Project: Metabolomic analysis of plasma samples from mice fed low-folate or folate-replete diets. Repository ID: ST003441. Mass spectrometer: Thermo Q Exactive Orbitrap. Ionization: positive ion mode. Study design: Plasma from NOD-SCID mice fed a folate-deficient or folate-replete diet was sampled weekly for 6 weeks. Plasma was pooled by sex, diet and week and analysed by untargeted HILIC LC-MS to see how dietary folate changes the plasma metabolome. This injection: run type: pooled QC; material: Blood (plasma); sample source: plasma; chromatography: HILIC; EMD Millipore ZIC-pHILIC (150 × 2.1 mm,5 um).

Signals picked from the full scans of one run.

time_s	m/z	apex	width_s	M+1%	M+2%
76	128.082	2.8e5	11	-	-
76	172.072	2.8e5	9	-	-
76	111.092	2.7e5	9	-	-
76	84.056	2.4e5	7	-	-
76	87.092	2.1e5	7	-	-
76	128.118	1.8e5	6	-	-
76	155.093	1.1e5	13	-	-
76	119.082	7.9e4	5	-	-
79	211.181	1.0e5	46	-	-
80	95.060	9.9e5	31	-	-
80	178.109	1.2e5	11	-	-
81	192.124	8.7e4	10	-	-
86	121.966	1.7e5	89	-	-
88	212.176	1.4e5	22	-	-
91	84.283	7.7e5	5	-	-
91	87.174	7.6e5	10	-	-
91	625.518	4.5e5	6	-	-
91	84.394	3.4e5	10	-	-
91	603.535	2.8e5	5	-	-
91	100.265	1.8e5	6	-	-
92	86.950	1.0e6	5	-	-
92	89.616	8.5e5	5	-	-
92	599.502	7.4e5	7	46	-
92	731.031	5.1e5	9	-	-
92	701.509	4.9e5	9	79	-
92	876.557	4.6e5	9	79	-
92	878.570	4.6e5	7	-	-
92	576.500	3.7e5	6	-	-
92	601.519	3.2e5	8	-	-
92	575.504	3.0e5	12	-	-
92	724.546	2.8e5	7	-	-
92	98.373	2.4e5	6	-	-
92	559.472	2.0e5	7	-	-
93	723.541	9.8e5	9	72	-
93	672.488	7.4e5	6	56	-
93	643.468	5.8e5	9	-	-
93	585.426	5.7e5	7	46	-
93	89.953	5.6e5	5	-	-
93	748.525	3.8e5	13	-	-
93	654.331	3.5e5	7	-	-
94	764.520	8.0e5	18	55	-
94	520.395	7.4e5	12	73	-
94	614.446	5.2e5	7	59	-
94	752.559	5.2e5	10	114	-
94	778.535	5.0e5	13	-	-
94	766.536	4.8e5	13	63	-
94	792.551	4.3e5	18	-	-
94	634.540	3.9e5	15	-	-
94	610.183	3.3e5	6	-	-
94	92.619	3.3e5	9	-	-
94	741.525	2.8e5	10	-	-
94	341.243	2.6e5	12	-	-
94	880.583	2.4e5	7	-	-
95	797.586	9.5e5	16	-	-
95	730.536	9.2e5	13	-	-
95	694.519	8.9e5	10	99	-
95	828.551	8.1e5	12	-	-
95	746.567	8.0e5	16	-	-
95	768.551	7.8e5	16	-	-
95	818.604	7.7e5	17	48	-
95	744.588	7.1e5	25	-	-
95	89.728	7.0e5	22	-	-
95	858.596	6.7e5	10	55	-
95	92.508	6.4e5	16	-	-
95	430.380	6.1e5	14	-	-
95	297.082	6.0e5	12	-	-
95	674.286	5.8e5	9	-	-
95	820.619	4.8e5	17	-	-
95	371.101	4.6e5	12	-	-
95	86.727	4.6e5	17	-	-
95	84.060	4.1e5	15	-	-
95	742.539	3.0e5	10	-	-
95	790.537	2.9e5	9	-	-
95	491.374	2.9e5	12	-	-
95	84.731	2.2e5	7	-	-
97	792.588	9.7e5	15	66	-
97	770.567	8.3e5	22	65	-
97	794.566	6.9e5	9	37	-
97	87.061	6.4e5	20	-	-
97	860.613	4.9e5	17	-	-
97	90.290	4.6e5	7	-	-
97	818.567	4.2e5	10	-	-
97	226.180	3.7e5	23	-	-
97	740.522	3.4e5	14	-	-
97	92.507	2.8e5	16	-	-
97	213.094	2.7e5	17	-	-
97	452.395	2.7e5	7	-	-
97	512.416	2.6e5	9	-	-
97	92.284	2.2e5	8	-	-
97	189.892	2.0e5	7	-	-
97	195.641	1.7e5	7	-	-
98	798.597	8.2e5	24	61	-
98	90.064	5.5e5	25	-	-
98	786.673	5.3e5	14	-	-
98	790.573	5.0e5	17	71	-
98	754.535	4.5e5	14	-	-
98	650.438	4.4e5	10	-	-
98	742.573	4.2e5	10	-	-
98	189.641	4.2e5	18	-	-
98	482.405	3.9e5	10	-	-
98	92.956	1.7e5	9	-	-
99	312.326	9.4e5	13	-	-
99	338.341	7.8e5	16	-	-
99	92.844	7.0e5	16	-	-
99	223.064	6.2e5	13	-	-
99	767.575	5.0e5	12	-	-
99	424.363	4.8e5	16	-	-
99	769.555	4.1e5	17	-	-
99	745.591	3.6e5	10	-	-
99	526.431	2.7e5	12	-	-
99	209.154	2.5e5	6	-	-
100	731.539	6.6e5	14	-	-
100	267.172	6.1e5	18	-	-
100	824.614	5.7e5	9	-	-
100	87.622	5.0e5	22	-	-
100	511.225	4.9e5	8	-	-
100	684.201	4.9e5	13	-	-
100	117.070	4.5e5	20	-	-
100	468.389	4.4e5	11	-	-
100	429.373	4.4e5	14	-	-
100	775.600	4.2e5	18	-	-
100	90.401	3.5e5	14	-	-
100	92.843	3.0e5	16	-	-
101	315.174	9.4e5	14	-	-
101	87.398	9.0e5	28	-	-
101	862.627	6.7e5	14	-	-
101	746.603	6.6e5	11	-	-
101	672.409	5.7e5	8	-	-
101	829.555	4.7e5	14	-	-
101	821.624	3.9e5	8	-	-
101	689.557	3.8e5	16	-	-
101	336.326	3.7e5	9	-	-
101	247.242	3.6e5	8	-	-
101	251.200	2.6e5	6	-	-
102	766.572	8.1e5	17	-	-
102	561.534	5.8e5	8	-	-
102	277.216	5.7e5	17	-	-
102	694.421	5.0e5	7	-	-
102	284.294	4.7e5	20	-	-
102	466.175	4.0e5	6	-	-
102	84.507	3.7e5	43	-	-
102	678.469	2.6e5	10	-	-
104	392.254	9.3e5	14	41	-
104	321.242	8.3e5	10	-	-
104	299.258	5.7e5	17	-	-
104	281.247	5.6e5	21	-	-
104	421.317	5.5e5	11	-	-
104	305.247	4.3e5	10	-	-
104	87.621	3.0e5	16	-	-
104	119.085	2.9e5	11	-	-
105	329.005	1.0e6	15	-	-
105	774.595	8.3e5	21	-	-
105	297.242	6.5e5	17	-	-
105	271.226	4.3e5	10	-	-
105	251.000	4.2e5	13	-	-
105	287.237	3.5e5	11	-	-
105	331.001	3.4e5	6	-	-
105	84.619	3.4e5	20	-	-
106	813.680	1.0e6	26	-	-
106	327.008	1.0e6	11	-	-
106	245.226	9.1e5	14	-	-
106	261.221	5.6e5	11	-	-
106	716.435	4.5e5	16	-	-
106	257.267	4.5e5	8	-	-
106	223.169	4.4e5	22	-	-
106	672.910	4.4e5	11	-	-
106	731.604	4.2e5	7	-	-
106	468.368	3.8e5	13	-	-
107	572.370	9.6e5	20	-	-
107	303.232	9.1e5	11	-	-
107	566.321	8.9e5	24	-	-
107	524.412	8.5e5	15	-	-
107	369.351	8.3e5	5	-	-
107	295.226	7.6e5	17	-	-
107	503.296	6.7e5	20	-	-
107	415.211	5.3e5	17	-	-
107	387.192	4.4e5	11	-	-
107	92.731	4.4e5	25	-	-
107	90.176	4.3e5	21	-	-
107	281.175	3.9e5	6	-	-
107	337.273	3.2e5	17	-	-
107	277.200	2.8e5	8	-	-
107	133.101	2.5e5	8	-	-
108	312.253	9.4e5	20	-	-
108	171.138	9.2e5	16	-	-
108	453.368	8.2e5	17	-	-
108	189.148	6.8e5	11	-	-
108	98.984	6.5e5	10	-	-
108	536.371	5.6e5	8	-	-
108	506.360	4.6e5	7	-	-
108	179.143	3.3e5	7	-	-
109	299.138	9.6e5	14	-	-
109	508.376	6.6e5	16	-	-
109	544.297	5.8e5	9	-	-
109	239.128	5.7e5	8	-	-
109	229.199	4.3e5	16	-	-
109	166.063	4.1e5	30	-	-
109	89.953	2.4e5	9	-	-
110	527.296	7.1e5	15	-	-
110	80.049	7.0e5	7	-	-
